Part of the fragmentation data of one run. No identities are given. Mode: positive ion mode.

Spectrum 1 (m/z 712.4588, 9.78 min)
Peak m/z = 712.459,709.440,681.427,664.105,663.419,651.415,468.287,463.277,361.211,117.088
I(rel) = 1.000,0.015,0.017,0.027,0.023,0.019,0.017,0.019,0.015,0.017

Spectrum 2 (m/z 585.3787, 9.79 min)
Peak m/z = 585.378,583.385,563.363,447.282,438.278,389.240,371.233,331.199,255.151,186.123
I(rel) = 1.000,0.023,0.026,0.028,0.025,0.028,0.022,0.022,0.024,0.032

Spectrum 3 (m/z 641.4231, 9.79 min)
Peak m/z = 507.299,505.319,449.257,447.283,439.268,410.250,391.224,389.243,381.228,333.182
I(rel) = 0.395,0.454,0.413,0.820,0.641,0.355,0.377,1.000,0.474,0.448

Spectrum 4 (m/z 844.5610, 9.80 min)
Peak m/z = 844.561,790.836,790.506,790.174,679.441,505.321,448.284,447.286,389.245,117.086
I(rel) = 1.000,0.014,0.021,0.019,0.016,0.017,0.011,0.024,0.015,0.016

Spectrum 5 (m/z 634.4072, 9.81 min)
Peak m/z = 634.407,631.885,631.640,621.402,563.361,505.315,447.279,389.240,175.128,117.086
I(rel) = 1.000,0.020,0.024,0.020,0.021,0.026,0.019,0.032,0.020,0.019

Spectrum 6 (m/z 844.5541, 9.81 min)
Peak m/z = 844.556,790.833,790.499,790.166,737.476,621.401,505.320,447.279,389.239,117.087
I(rel) = 1.000,0.032,0.031,0.038,0.016,0.017,0.028,0.036,0.025,0.015

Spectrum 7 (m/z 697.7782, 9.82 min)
Peak m/z = 697.779,695.423,649.077,477.290,463.274,419.249,233.165,175.129,117.088,87.041
I(rel) = 1.000,0.022,0.026,0.018,0.020,0.020,0.018,0.020,0.021,0.018

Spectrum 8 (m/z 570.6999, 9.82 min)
Peak m/z = 570.700,505.321,467.807,467.305,447.274,409.752,409.258,389.240,313.187,117.087
I(rel) = 1.000,0.022,0.018,0.019,0.043,0.018,0.020,0.044,0.021,0.018

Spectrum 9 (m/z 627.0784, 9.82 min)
Peak m/z = 505.316,475.294,447.277,446.273,438.272,417.250,405.231,389.240,313.194,186.119
I(rel) = 0.577,0.526,1.000,0.560,0.421,0.483,0.476,0.863,0.561,0.433

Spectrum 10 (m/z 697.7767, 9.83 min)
Peak m/z = 697.776,695.425,563.352,505.316,483.284,433.261,419.249,405.231,361.210,117.088
I(rel) = 1.000,0.013,0.012,0.013,0.012,0.012,0.011,0.013,0.012,0.014

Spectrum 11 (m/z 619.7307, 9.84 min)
Peak m/z = 619.730,557.996,539.990,505.320,477.973,475.977,455.979,447.278,413.965,117.087
I(rel) = 1.000,0.025,0.077,0.029,0.029,0.024,0.024,0.038,0.023,0.030

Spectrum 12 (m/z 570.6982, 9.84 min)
Peak m/z = 570.697,563.359,505.319,503.296,447.273,389.235,331.202,313.190,186.118,117.087
I(rel) = 1.000,0.023,0.033,0.027,0.023,0.026,0.020,0.029,0.022,0.040

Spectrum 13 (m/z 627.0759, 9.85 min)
Peak m/z = 505.314,475.795,463.269,447.278,446.270,417.245,409.253,405.230,389.239,117.088
I(rel) = 0.656,0.924,0.631,0.951,0.679,0.701,0.708,0.773,1.000,0.701

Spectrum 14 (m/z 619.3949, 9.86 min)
Peak m/z = 619.394,563.357,558.000,539.987,535.325,505.316,475.978,447.280,415.957,413.967
I(rel) = 1.000,0.016,0.027,0.050,0.015,0.025,0.018,0.023,0.016,0.018

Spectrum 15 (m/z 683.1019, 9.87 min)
Peak m/z = 683.101,681.411,679.431,609.370,505.314,419.246,389.236,361.205,175.127,117.086
I(rel) = 1.000,0.013,0.016,0.014,0.015,0.014,0.014,0.016,0.015,0.016

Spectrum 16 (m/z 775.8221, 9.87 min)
Peak m/z = 775.822,727.787,727.458,727.120,726.789,712.450,479.262,177.109,144.073,117.087
I(rel) = 1.000,0.019,0.032,0.018,0.020,0.019,0.019,0.026,0.021,0.022

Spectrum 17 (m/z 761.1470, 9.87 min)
Peak m/z = 761.148,758.463,713.112,712.790,712.449,712.120,706.770,667.400,454.269,99.076
I(rel) = 1.000,0.020,0.025,0.035,0.061,0.028,0.025,0.020,0.022,0.026

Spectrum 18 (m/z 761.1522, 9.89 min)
Peak m/z = 761.153,753.468,713.124,712.786,712.453,712.118,706.772,454.266,144.072,117.087
I(rel) = 1.000,0.014,0.015,0.027,0.034,0.031,0.017,0.018,0.014,0.023

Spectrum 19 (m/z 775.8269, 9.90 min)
Peak m/z = 775.827,732.141,731.799,721.449,683.437,651.413,549.338,504.310,447.266,133.084
I(rel) = 1.000,0.022,0.021,0.022,0.029,0.024,0.028,0.025,0.032,0.028

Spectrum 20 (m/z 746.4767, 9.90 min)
Peak m/z = 746.478,698.784,698.443,698.116,697.779,697.448,579.356,468.283,388.234,89.057
I(rel) = 1.000,0.020,0.026,0.055,0.057,0.044,0.022,0.020,0.020,0.022

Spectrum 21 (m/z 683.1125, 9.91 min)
Peak m/z = 683.113,621.404,563.367,505.325,490.804,490.303,447.285,432.264,389.244,117.088
I(rel) = 1.000,0.014,0.010,0.012,0.011,0.012,0.018,0.015,0.012,0.012

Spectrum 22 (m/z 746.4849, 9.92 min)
Peak m/z = 746.484,698.125,697.788,482.306,396.237,347.198,175.131,133.083,117.091,115.073
I(rel) = 1.000,0.023,0.015,0.013,0.014,0.013,0.015,0.020,0.019,0.015

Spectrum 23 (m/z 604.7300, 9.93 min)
Peak m/z = 604.730,549.349,505.327,489.314,447.288,438.279,402.750,389.245,117.091,108.084
I(rel) = 1.000,0.021,0.028,0.017,0.024,0.022,0.016,0.031,0.016,0.016

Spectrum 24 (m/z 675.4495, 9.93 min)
Peak m/z = 505.325,490.304,447.286,432.261,389.242,377.207,374.220,371.236,319.166,117.088
I(rel) = 0.593,0.633,0.762,1.000,0.708,0.570,0.571,0.555,0.639,0.545

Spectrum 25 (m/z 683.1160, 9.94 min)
Peak m/z = 683.117,621.412,563.371,505.330,461.284,447.287,432.267,389.245,319.170,175.130
I(rel) = 1.000,0.013,0.016,0.015,0.014,0.020,0.011,0.017,0.012,0.012

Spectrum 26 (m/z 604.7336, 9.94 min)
Peak m/z = 604.734,563.364,549.357,505.332,491.313,460.291,447.289,433.273,389.250,115.075
I(rel) = 1.000,0.019,0.025,0.020,0.022,0.019,0.022,0.021,0.034,0.021

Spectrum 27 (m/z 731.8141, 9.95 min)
Peak m/z = 731.814,683.449,683.114,682.781,668.431,651.424,419.254,405.242,403.240,133.083
I(rel) = 1.000,0.029,0.033,0.016,0.014,0.015,0.016,0.015,0.018,0.016

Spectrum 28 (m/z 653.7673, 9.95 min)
Peak m/z = 653.766,563.370,507.317,505.328,447.288,446.278,419.252,389.246,115.073,108.085
I(rel) = 1.000,0.018,0.015,0.020,0.022,0.014,0.015,0.014,0.016,0.015

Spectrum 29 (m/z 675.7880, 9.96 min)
Peak m/z = 654.093,653.763,653.430,490.301,447.290,432.265,403.243,389.244,377.209,374.224
I(rel) = 0.631,0.949,0.974,0.804,0.804,0.735,0.827,1.000,0.868,0.726

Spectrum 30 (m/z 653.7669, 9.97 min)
Peak m/z = 653.766,637.406,621.413,563.371,505.331,447.289,446.281,389.251,117.089,108.083
I(rel) = 1.000,0.013,0.017,0.015,0.014,0.023,0.014,0.020,0.023,0.012

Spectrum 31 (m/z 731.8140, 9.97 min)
Peak m/z = 731.815,709.470,683.783,683.449,683.125,677.769,651.419,461.284,433.276,424.262
I(rel) = 1.000,0.014,0.011,0.014,0.016,0.012,0.013,0.011,0.013,0.013

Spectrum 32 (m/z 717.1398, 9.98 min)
Peak m/z = 717.139,714.789,669.110,668.767,668.440,668.105,449.267,366.226,133.086,99.080
I(rel) = 1.000,0.019,0.020,0.026,0.023,0.022,0.018,0.017,0.018,0.017

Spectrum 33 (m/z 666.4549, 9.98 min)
Peak m/z = 664.434,663.765,663.431,663.098,662.762,505.331,447.290,439.272,410.251,389.250
I(rel) = 0.236,0.671,0.715,1.000,0.280,0.252,0.296,0.346,0.276,0.311

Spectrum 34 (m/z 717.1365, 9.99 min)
Peak m/z = 717.136,682.454,669.434,668.775,668.440,447.291,431.267,417.258,389.244,115.073
I(rel) = 1.000,0.012,0.012,0.013,0.018,0.013,0.014,0.012,0.013,0.013

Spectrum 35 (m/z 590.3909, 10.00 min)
Peak m/z = 590.391,505.326,496.313,467.301,447.286,389.246,331.199,313.200,175.133,115.072
I(rel) = 1.000,0.023,0.017,0.016,0.038,0.020,0.016,0.015,0.016,0.015

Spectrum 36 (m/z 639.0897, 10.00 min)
Peak m/z = 639.088,637.416,621.411,563.373,505.330,447.288,389.246,233.173,117.089,108.085
I(rel) = 1.000,0.018,0.019,0.021,0.025,0.028,0.020,0.020,0.020,0.020

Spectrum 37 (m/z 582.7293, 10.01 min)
Peak m/z = 563.366,505.329,447.286,438.280,409.761,409.261,389.245,380.238,313.195,117.090
I(rel) = 0.383,0.568,0.776,0.715,0.347,0.656,1.000,0.501,0.440,0.461

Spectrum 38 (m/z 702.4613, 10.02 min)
Peak m/z = 702.461,654.097,653.760,653.436,639.078,463.277,405.238,175.129,108.083,99.079
I(rel) = 1.000,0.024,0.015,0.016,0.012,0.015,0.014,0.014,0.019,0.021

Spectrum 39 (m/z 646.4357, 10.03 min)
Peak m/z = 621.410,563.368,505.333,475.800,475.302,447.286,446.280,417.256,389.246,388.236
I(rel) = 0.580,0.583,0.618,0.676,0.592,1.000,0.693,0.779,0.949,0.897

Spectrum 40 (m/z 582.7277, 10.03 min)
Peak m/z = 525.339,505.326,496.322,467.302,447.286,409.260,389.245,380.240,331.206,117.089
I(rel) = 0.467,0.632,0.427,0.760,0.710,1.000,0.859,0.623,0.530,0.838

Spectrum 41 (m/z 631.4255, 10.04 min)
Peak m/z = 482.308,453.288,447.286,424.263,419.255,409.262,389.245,371.236,366.223,255.152
I(rel) = 0.669,1.000,0.679,0.557,0.842,0.518,0.499,0.618,0.618,0.600

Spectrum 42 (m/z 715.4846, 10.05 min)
Peak m/z = 712.461,712.128,711.791,679.454,541.838,483.298,447.287,389.245,117.088,108.082
I(rel) = 0.931,0.892,1.000,0.330,0.323,0.328,0.373,0.479,0.296,0.304

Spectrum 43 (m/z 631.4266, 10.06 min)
Peak m/z = 511.332,505.326,482.309,453.288,447.290,438.280,424.266,419.260,380.238,313.194
I(rel) = 0.737,0.723,0.653,1.000,0.905,0.607,0.574,0.653,0.558,0.712

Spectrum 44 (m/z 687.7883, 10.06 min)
Peak m/z = 687.788,668.107,639.424,639.087,593.375,511.327,419.253,389.245,175.132,117.090
I(rel) = 1.000,0.017,0.019,0.039,0.018,0.020,0.017,0.019,0.023,0.025

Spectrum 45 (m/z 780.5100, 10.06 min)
Peak m/z = 780.511,732.478,732.141,731.810,731.471,726.465,447.265,389.225,117.087,115.074
I(rel) = 1.000,0.032,0.035,0.069,0.019,0.019,0.022,0.023,0.029,0.018

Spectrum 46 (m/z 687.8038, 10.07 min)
Peak m/z = 687.803,639.097,621.425,447.300,409.267,389.255,157.122,117.091,115.075,87.045
I(rel) = 1.000,0.012,0.011,0.015,0.011,0.018,0.011,0.018,0.011,0.012

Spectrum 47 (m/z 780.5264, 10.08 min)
Peak m/z = 780.528,732.167,731.824,731.494,726.479,439.786,409.261,177.117,117.094,99.083
I(rel) = 1.000,0.026,0.031,0.043,0.023,0.021,0.022,0.021,0.022,0.024

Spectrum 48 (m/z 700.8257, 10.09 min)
Peak m/z = 697.801,697.467,697.134,679.469,621.425,519.338,505.342,447.295,389.256,117.092
I(rel) = 0.570,0.909,1.000,0.640,0.676,0.516,0.562,0.823,0.692,0.833

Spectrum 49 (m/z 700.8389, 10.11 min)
Peak m/z = 698.152,697.817,697.478,697.146,563.399,505.348,461.302,447.306,403.261,117.093
I(rel) = 0.470,0.626,1.000,0.792,0.355,0.416,0.360,0.593,0.297,0.315

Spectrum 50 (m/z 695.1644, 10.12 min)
Peak m/z = 673.146,672.802,639.120,519.345,490.828,461.305,447.309,432.283,403.261,374.242
I(rel) = 0.667,1.000,0.556,0.622,0.698,0.604,0.548,0.792,0.698,0.658

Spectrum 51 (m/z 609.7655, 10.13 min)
Peak m/z = 609.763,563.395,525.359,505.348,496.348,447.306,438.298,409.279,175.139,108.089
I(rel) = 1.000,0.028,0.016,0.029,0.027,0.044,0.017,0.017,0.026,0.034

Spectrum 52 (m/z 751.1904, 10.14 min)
Peak m/z = 751.191,703.157,702.819,702.486,702.159,687.493,672.793,526.346,468.313,453.302
I(rel) = 1.000,0.016,0.026,0.031,0.014,0.016,0.014,0.016,0.014,0.015

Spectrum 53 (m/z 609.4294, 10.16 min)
Peak m/z = 609.429,563.393,505.347,467.319,447.309,389.260,380.257,371.248,331.214,117.094
I(rel) = 1.000,0.015,0.029,0.015,0.029,0.023,0.018,0.016,0.015,0.016

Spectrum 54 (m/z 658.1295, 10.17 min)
Peak m/z = 658.129,656.445,621.434,505.348,438.303,424.284,389.263,175.140,117.094,108.087
I(rel) = 1.000,0.016,0.020,0.016,0.015,0.018,0.032,0.022,0.022,0.020

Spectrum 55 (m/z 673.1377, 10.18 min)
Peak m/z = 673.137,505.343,504.337,463.299,447.304,446.295,417.273,409.276,389.259,347.213
I(rel) = 1.000,0.010,0.008,0.009,0.010,0.011,0.008,0.013,0.015,0.008

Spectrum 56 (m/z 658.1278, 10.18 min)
Peak m/z = 658.126,621.438,563.388,453.307,447.306,424.282,419.274,409.280,389.264,117.094
I(rel) = 1.000,0.018,0.017,0.021,0.018,0.015,0.019,0.016,0.015,0.014

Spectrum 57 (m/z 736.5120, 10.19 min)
Peak m/z = 736.513,563.387,511.346,477.322,475.313,447.305,374.232,177.117,175.140,157.127
I(rel) = 1.000,0.012,0.011,0.010,0.014,0.014,0.011,0.011,0.014,0.013

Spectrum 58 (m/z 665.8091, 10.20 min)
Peak m/z = 505.343,504.338,447.303,446.295,417.274,389.257,388.254,347.213,313.208,175.137
I(rel) = 0.989,0.581,1.000,0.865,0.964,0.864,0.646,0.623,0.729,0.657

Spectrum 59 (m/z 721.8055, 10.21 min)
Peak m/z = 721.806,719.463,673.772,673.439,673.106,672.777,482.300,447.287,175.129,117.088
I(rel) = 1.000,0.017,0.015,0.035,0.022,0.024,0.017,0.014,0.014,0.012

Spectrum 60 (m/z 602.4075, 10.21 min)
Peak m/z = 467.301,447.285,438.780,438.277,409.263,389.242,380.241,351.213,313.195,117.087
I(rel) = 0.571,1.000,0.345,0.592,0.772,0.859,0.621,0.360,0.542,0.643

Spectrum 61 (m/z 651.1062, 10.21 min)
Peak m/z = 511.825,511.327,453.284,447.284,424.770,419.255,409.259,389.247,361.214,117.089
I(rel) = 0.588,0.597,1.000,0.881,0.659,0.812,0.664,0.552,0.645,0.570

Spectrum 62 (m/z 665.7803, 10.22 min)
Peak m/z = 663.918,533.341,447.282,446.275,417.257,409.254,388.235,359.217,175.131,133.081
I(rel) = 0.695,0.765,0.885,0.998,0.965,0.757,1.000,0.808,0.801,0.734

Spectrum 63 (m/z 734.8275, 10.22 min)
Peak m/z = 732.141,731.806,731.469,731.136,679.445,621.410,563.366,505.326,447.283,402.250
I(rel) = 0.362,0.978,0.760,1.000,0.363,0.373,0.351,0.471,0.394,0.401

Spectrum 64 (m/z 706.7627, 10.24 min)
Peak m/z = 706.763,659.399,658.734,658.400,658.070,505.298,419.233,175.122,157.112,117.083
I(rel) = 1.000,0.021,0.038,0.047,0.052,0.022,0.023,0.022,0.022,0.022

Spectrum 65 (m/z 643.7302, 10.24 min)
Peak m/z = 643.728,563.343,505.297,447.264,433.250,431.249,389.222,175.121,117.082,108.078
I(rel) = 1.000,0.020,0.038,0.029,0.020,0.023,0.017,0.024,0.026,0.022

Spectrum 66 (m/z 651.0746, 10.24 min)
Peak m/z = 496.307,482.784,482.286,467.277,447.264,424.244,419.236,395.228,366.205,117.083
I(rel) = 0.524,0.472,0.473,0.552,0.636,1.000,0.464,0.487,0.562,0.653

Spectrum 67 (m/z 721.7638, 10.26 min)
Peak m/z = 721.765,679.406,621.369,490.274,438.251,432.239,403.218,389.222,255.138,117.081
I(rel) = 1.000,0.011,0.011,0.012,0.011,0.010,0.011,0.010,0.009,0.011

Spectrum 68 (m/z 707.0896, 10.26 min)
Peak m/z = 707.090,679.409,658.723,623.349,555.322,496.287,468.262,467.266,446.250,409.234
I(rel) = 1.000,0.015,0.012,0.011,0.013,0.011,0.014,0.012,0.011,0.015

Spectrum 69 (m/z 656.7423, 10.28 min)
Peak m/z = 653.884,653.370,563.330,505.295,482.281,453.259,447.261,409.235,389.222,117.082
I(rel) = 0.655,0.754,0.647,0.643,0.695,0.660,0.702,0.754,1.000,0.939

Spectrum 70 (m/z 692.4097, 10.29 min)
Peak m/z = 692.410,644.383,644.053,643.709,463.250,447.256,446.248,389.217,313.172,117.081
I(rel) = 1.000,0.015,0.025,0.028,0.018,0.020,0.017,0.019,0.017,0.018

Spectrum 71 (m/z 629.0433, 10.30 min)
Peak m/z = 629.041,627.361,621.372,563.329,505.293,467.775,447.256,389.218,175.120,117.081
I(rel) = 1.000,0.047,0.031,0.024,0.027,0.023,0.051,0.035,0.027,0.030

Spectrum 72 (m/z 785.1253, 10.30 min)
Peak m/z = 785.126,737.102,736.760,736.435,736.087,731.092,721.751,707.424,570.329,439.246
I(rel) = 1.000,0.029,0.037,0.056,0.043,0.032,0.037,0.030,0.030,0.030

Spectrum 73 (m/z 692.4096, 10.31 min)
Peak m/z = 692.410,679.404,644.056,643.718,579.319,505.290,438.252,433.238,417.229,175.117
I(rel) = 1.000,0.011,0.014,0.024,0.011,0.017,0.011,0.011,0.019,0.012

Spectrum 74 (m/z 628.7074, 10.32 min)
Peak m/z = 628.706,621.367,563.330,506.288,505.293,447.255,438.253,409.234,389.219,371.208
I(rel) = 1.000,0.020,0.028,0.014,0.024,0.023,0.022,0.020,0.019,0.016

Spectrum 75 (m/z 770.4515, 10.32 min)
Peak m/z = 770.453,722.760,722.426,722.091,721.753,721.427,707.090,706.743,692.749,395.219
I(rel) = 1.000,0.018,0.040,0.042,0.065,0.033,0.029,0.026,0.020,0.018

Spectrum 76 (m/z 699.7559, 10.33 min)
Peak m/z = 643.714,643.377,468.258,439.242,410.223,409.233,391.199,381.206,333.161,117.081
I(rel) = 0.943,0.733,0.658,0.951,0.860,0.786,0.656,1.000,0.647,0.744

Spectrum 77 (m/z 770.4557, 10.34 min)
Peak m/z = 770.459,722.433,722.096,721.764,721.428,706.752,693.082,535.299,504.273,424.250
I(rel) = 1.000,0.014,0.024,0.041,0.021,0.018,0.022,0.013,0.019,0.019

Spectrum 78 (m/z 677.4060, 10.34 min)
Peak m/z = 677.405,675.137,674.883,629.041,628.709,453.251,389.222,347.179,186.112,117.083
I(rel) = 1.000,0.033,0.023,0.048,0.026,0.024,0.028,0.021,0.025,0.025

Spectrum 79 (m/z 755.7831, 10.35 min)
Peak m/z = 755.782,708.087,707.750,707.418,707.087,706.753,497.281,453.255,410.725,117.081
I(rel) = 1.000,0.023,0.023,0.032,0.067,0.050,0.017,0.021,0.018,0.024

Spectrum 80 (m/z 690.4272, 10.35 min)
Peak m/z = 687.071,679.410,644.056,643.719,643.386,637.363,621.371,505.294,447.259,389.220
I(rel) = 0.736,0.770,0.693,1.000,0.672,0.645,0.757,0.995,0.875,0.728

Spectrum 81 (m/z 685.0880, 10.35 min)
Peak m/z = 629.042,628.706,475.269,467.269,447.261,446.249,438.254,417.230,409.234,389.218
I(rel) = 0.769,0.712,0.742,0.786,0.689,0.898,0.667,0.769,0.739,1.000

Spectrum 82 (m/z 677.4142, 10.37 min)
Peak m/z = 677.414,675.397,675.148,629.388,629.055,505.303,447.264,419.236,389.228,117.084
I(rel) = 1.000,0.018,0.015,0.023,0.022,0.016,0.018,0.014,0.025,0.016

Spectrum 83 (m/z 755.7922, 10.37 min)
Peak m/z = 755.793,707.766,707.429,707.095,706.763,692.753,505.303,504.295,482.285,468.768
I(rel) = 1.000,0.012,0.038,0.031,0.026,0.016,0.013,0.016,0.013,0.012

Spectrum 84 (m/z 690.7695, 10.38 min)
Peak m/z = 687.745,679.418,563.338,521.296,505.300,504.292,447.265,446.259,409.237,389.225
I(rel) = 0.749,0.935,1.000,0.761,0.804,0.769,0.811,0.968,0.739,0.925

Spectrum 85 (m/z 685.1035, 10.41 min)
Peak m/z = 629.062,628.723,446.260,417.746,417.242,409.242,389.233,388.221,380.225,117.083
I(rel) = 0.680,0.974,1.000,0.794,0.633,0.625,0.835,0.582,0.626,0.564

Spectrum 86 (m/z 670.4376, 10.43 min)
Peak m/z = 628.735,467.288,431.769,424.256,419.246,395.238,389.234,361.205,175.125,117.085
I(rel) = 0.927,0.795,0.782,1.000,0.823,0.876,0.835,0.765,0.690,0.684

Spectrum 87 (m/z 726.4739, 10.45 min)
Peak m/z = 726.475,678.447,678.112,677.776,677.439,562.357,497.313,417.251,410.249,395.240
I(rel) = 1.000,0.020,0.025,0.042,0.020,0.015,0.015,0.018,0.014,0.021

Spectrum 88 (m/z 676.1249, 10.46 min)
Peak m/z = 621.406,511.321,505.328,477.291,453.286,424.266,419.259,409.258,395.244,389.243
I(rel) = 0.754,0.815,0.821,1.000,0.752,0.889,0.901,0.679,0.735,0.670

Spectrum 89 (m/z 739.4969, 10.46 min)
Peak m/z = 736.806,736.480,736.141,735.810,692.113,490.296,403.236,389.244,371.230,117.089
I(rel) = 0.640,0.961,0.865,0.702,0.584,0.595,1.000,0.579,0.699,0.562

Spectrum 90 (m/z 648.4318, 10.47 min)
Peak m/z = 648.433,628.750,621.406,505.330,496.323,467.303,438.276,409.261,389.245,331.207
I(rel) = 1.000,0.035,0.030,0.029,0.049,0.033,0.030,0.030,0.052,0.033

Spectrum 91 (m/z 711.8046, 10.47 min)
Peak m/z = 711.805,692.118,663.777,663.435,663.111,662.778,533.841,505.323,504.325,117.090
I(rel) = 1.000,0.024,0.021,0.039,0.047,0.025,0.016,0.020,0.027,0.029

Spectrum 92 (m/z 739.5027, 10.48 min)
Peak m/z = 737.483,736.478,736.149,735.810,679.453,621.410,461.284,447.282,374.221,157.118
I(rel) = 0.560,0.865,0.581,1.000,0.381,0.441,0.396,0.395,0.382,0.395

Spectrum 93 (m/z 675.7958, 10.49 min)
Peak m/z = 651.419,629.083,621.411,598.388,447.288,438.281,361.215,357.217,147.098,117.090
I(rel) = 0.669,0.664,0.534,0.661,0.918,1.000,0.511,0.766,0.531,0.542

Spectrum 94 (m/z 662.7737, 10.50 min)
Peak m/z = 662.774,607.396,505.328,491.315,447.288,438.278,409.260,402.252,389.245,117.089
I(rel) = 1.000,0.013,0.011,0.011,0.012,0.011,0.013,0.013,0.011,0.011

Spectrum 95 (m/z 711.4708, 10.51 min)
Peak m/z = 711.471,664.106,663.442,663.108,662.776,504.319,405.240,389.244,380.240,117.090
I(rel) = 1.000,0.017,0.022,0.045,0.028,0.015,0.016,0.015,0.015,0.017

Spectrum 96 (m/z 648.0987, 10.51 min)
Peak m/z = 648.099,645.665,645.416,621.408,563.372,505.328,467.300,447.286,389.247,380.240
I(rel) = 1.000,0.018,0.018,0.024,0.020,0.024,0.023,0.032,0.023,0.020

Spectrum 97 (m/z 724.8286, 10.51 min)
Peak m/z = 721.805,721.472,721.138,621.414,505.325,467.297,439.272,410.251,389.245,186.123
I(rel) = 0.891,0.746,1.000,0.482,0.561,0.669,0.583,0.538,0.471,0.545

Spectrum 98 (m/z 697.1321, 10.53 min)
Peak m/z = 697.131,693.783,677.445,649.103,648.770,648.434,648.096,511.333,438.286,409.262
I(rel) = 1.000,0.025,0.036,0.026,0.060,0.050,0.039,0.026,0.027,0.031

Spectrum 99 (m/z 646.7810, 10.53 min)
Peak m/z = 621.414,563.373,505.328,496.320,467.302,447.289,438.282,409.260,389.246,380.240
I(rel) = 0.642,0.528,0.816,0.804,0.706,0.759,0.692,0.825,0.922,1.000

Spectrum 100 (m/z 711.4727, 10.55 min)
Peak m/z = 711.473,679.456,663.778,663.107,662.774,505.327,467.305,447.289,438.283,389.248
I(rel) = 1.000,0.012,0.013,0.015,0.013,0.014,0.012,0.015,0.011,0.011

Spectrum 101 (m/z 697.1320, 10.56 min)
Peak m/z = 697.132,679.447,648.767,648.437,505.332,453.288,447.289,424.267,395.250,380.241
I(rel) = 1.000,0.013,0.022,0.025,0.015,0.018,0.018,0.020,0.012,0.013

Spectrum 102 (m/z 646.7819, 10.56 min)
Peak m/z = 621.408,563.369,505.329,467.304,447.288,438.283,409.263,389.245,380.242,117.090
I(rel) = 0.698,0.496,0.549,0.564,1.000,0.584,0.982,0.787,0.581,0.511

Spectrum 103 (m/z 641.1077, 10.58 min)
Peak m/z = 525.349,496.325,467.808,467.303,447.290,438.286,409.769,409.263,389.249,380.247
I(rel) = 0.543,0.512,0.573,1.000,0.833,0.778,0.490,0.876,0.690,0.533

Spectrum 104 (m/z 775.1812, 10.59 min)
Peak m/z = 775.181,727.150,726.811,726.485,726.143,711.479,697.463,697.134,467.309,157.118
I(rel) = 1.000,0.031,0.042,0.047,0.034,0.024,0.027,0.022,0.018,0.018

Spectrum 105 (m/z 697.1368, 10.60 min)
Peak m/z = 697.137,649.111,648.772,648.435,648.101,505.331,477.299,453.290,424.271,361.219
I(rel) = 1.000,0.012,0.022,0.021,0.011,0.010,0.010,0.011,0.013,0.012

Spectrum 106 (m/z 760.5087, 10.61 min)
Peak m/z = 760.508,715.219,712.144,711.809,711.476,706.137,697.142,648.106,461.293,453.290
I(rel) = 1.000,0.016,0.043,0.052,0.043,0.017,0.020,0.020,0.019,0.023

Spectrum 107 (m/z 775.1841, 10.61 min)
Peak m/z = 775.185,727.161,726.819,726.481,697.126,696.792,483.301,454.282,409.263,117.089
I(rel) = 1.000,0.023,0.021,0.022,0.030,0.028,0.022,0.024,0.026,0.021

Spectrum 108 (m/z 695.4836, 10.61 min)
Peak m/z = 693.200,679.461,648.770,648.438,648.102,563.372,482.312,453.287,395.252,389.250
I(rel) = 0.284,0.239,0.292,1.000,0.947,0.336,0.282,0.256,0.271,0.247

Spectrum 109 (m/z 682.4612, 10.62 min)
Peak m/z = 682.460,679.456,667.688,667.438,662.778,621.411,563.372,489.320,447.295,115.075
I(rel) = 1.000,0.024,0.022,0.022,0.025,0.028,0.024,0.030,0.022,0.022

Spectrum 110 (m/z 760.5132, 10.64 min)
Peak m/z = 760.515,712.483,712.149,711.813,697.137,696.803,648.119,563.377,447.299,157.124
I(rel) = 1.000,0.017,0.021,0.019,0.016,0.019,0.018,0.018,0.023,0.017

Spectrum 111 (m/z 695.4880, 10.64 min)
Peak m/z = 693.708,693.454,693.206,679.458,648.440,648.106,453.292,419.262,389.250,313.200
I(rel) = 0.410,0.536,0.478,0.463,0.659,1.000,0.396,0.535,0.573,0.391

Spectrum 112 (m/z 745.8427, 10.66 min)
Peak m/z = 745.843,697.814,697.479,697.146,696.813,482.313,453.298,447.296,395.255,117.091
I(rel) = 1.000,0.034,0.062,0.048,0.045,0.021,0.020,0.017,0.020,0.017

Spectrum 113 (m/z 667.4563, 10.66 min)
Peak m/z = 667.458,648.445,648.110,621.418,563.385,505.341,447.294,389.253,380.242,226.952
I(rel) = 1.000,0.092,0.077,0.028,0.030,0.042,0.048,0.042,0.029,0.028

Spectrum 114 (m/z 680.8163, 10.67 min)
Peak m/z = 505.345,491.322,489.321,460.804,447.299,431.280,389.254,233.180,175.134,117.091
I(rel) = 0.743,0.524,0.881,0.531,0.676,0.839,0.581,0.526,0.515,1.000

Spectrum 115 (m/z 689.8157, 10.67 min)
Peak m/z = 667.793,667.466,648.439,648.112,496.331,482.315,409.273,395.255,373.245,366.229
I(rel) = 0.746,0.946,0.904,0.808,1.000,0.642,0.757,0.762,0.647,0.642

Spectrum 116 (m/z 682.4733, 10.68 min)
Peak m/z = 682.474,679.472,563.381,518.344,505.344,447.297,438.293,433.286,409.272,322.211
I(rel) = 1.000,0.008,0.008,0.010,0.013,0.011,0.013,0.009,0.010,0.008

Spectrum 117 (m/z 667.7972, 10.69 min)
Peak m/z = 667.798,648.452,648.120,621.426,505.341,467.313,447.299,438.290,409.277,389.257
I(rel) = 1.000,0.037,0.022,0.026,0.027,0.020,0.039,0.020,0.019,0.018

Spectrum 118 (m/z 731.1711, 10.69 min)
Peak m/z = 731.172,711.485,683.484,683.140,682.810,682.471,682.137,491.322,117.093,115.079
I(rel) = 1.000,0.020,0.029,0.036,0.095,0.104,0.045,0.020,0.021,0.024

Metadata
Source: Mus musculus
Mass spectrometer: maXis
Sample: time: day of treatment: d1; treatment stage: Treatment; method: C18 reverse phase, positive ESI LC-MS/MS; material: feces; treatment: drinking water only (control)
